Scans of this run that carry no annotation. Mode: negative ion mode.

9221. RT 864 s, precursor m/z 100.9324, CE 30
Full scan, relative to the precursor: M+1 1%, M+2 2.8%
ms2 = {55.018: 2, 59.013: 4, 73.028: 11, 100.932: 100}

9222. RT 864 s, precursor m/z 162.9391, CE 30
ms2 = {61.987: 100, 116.920: 5}

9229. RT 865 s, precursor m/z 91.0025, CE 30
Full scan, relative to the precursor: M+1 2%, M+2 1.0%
ms2 = {90.965: 100}

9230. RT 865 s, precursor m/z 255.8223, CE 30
ms2 = {217.849: 1, 219.845: 100, 255.822: 4}

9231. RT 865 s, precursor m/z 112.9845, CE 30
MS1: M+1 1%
ms2 = {68.995: 100, 92.845: 27}

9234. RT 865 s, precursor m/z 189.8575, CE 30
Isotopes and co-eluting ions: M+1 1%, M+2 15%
ms2 = {61.987: 21, 143.864: 100, 161.875: 47, 189.858: 14}

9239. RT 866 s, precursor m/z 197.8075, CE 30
ms2 = {61.987: 8, 62.951: 1, 83.035: 1, 145.053: 1, 160.841: 33, 162.838: 87, 178.129: 1, 197.808: 100}

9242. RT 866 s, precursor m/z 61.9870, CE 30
ms2 = {61.987: 100}

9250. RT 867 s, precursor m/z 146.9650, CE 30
ms2 = {61.987: 100}

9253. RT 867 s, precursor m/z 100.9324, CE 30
ms2 = {59.012: 6, 63.092: 2, 73.028: 11, 100.932: 100}

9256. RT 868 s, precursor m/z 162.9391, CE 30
ms2 = {61.987: 100, 116.920: 5}

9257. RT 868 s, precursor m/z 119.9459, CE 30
ms2 = {55.985: 2, 61.987: 100, 69.943: 2, 75.935: 3, 78.026: 3, 87.914: 2}

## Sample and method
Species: Arabidopsis thaliana
Acquired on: Thermo Q Exactive HF hybrid Orbitrap
Material: plant tissue
Method: HILIC amide, negative mode
Data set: Arabidopsis Nit1 knockout metabolomics
Accession: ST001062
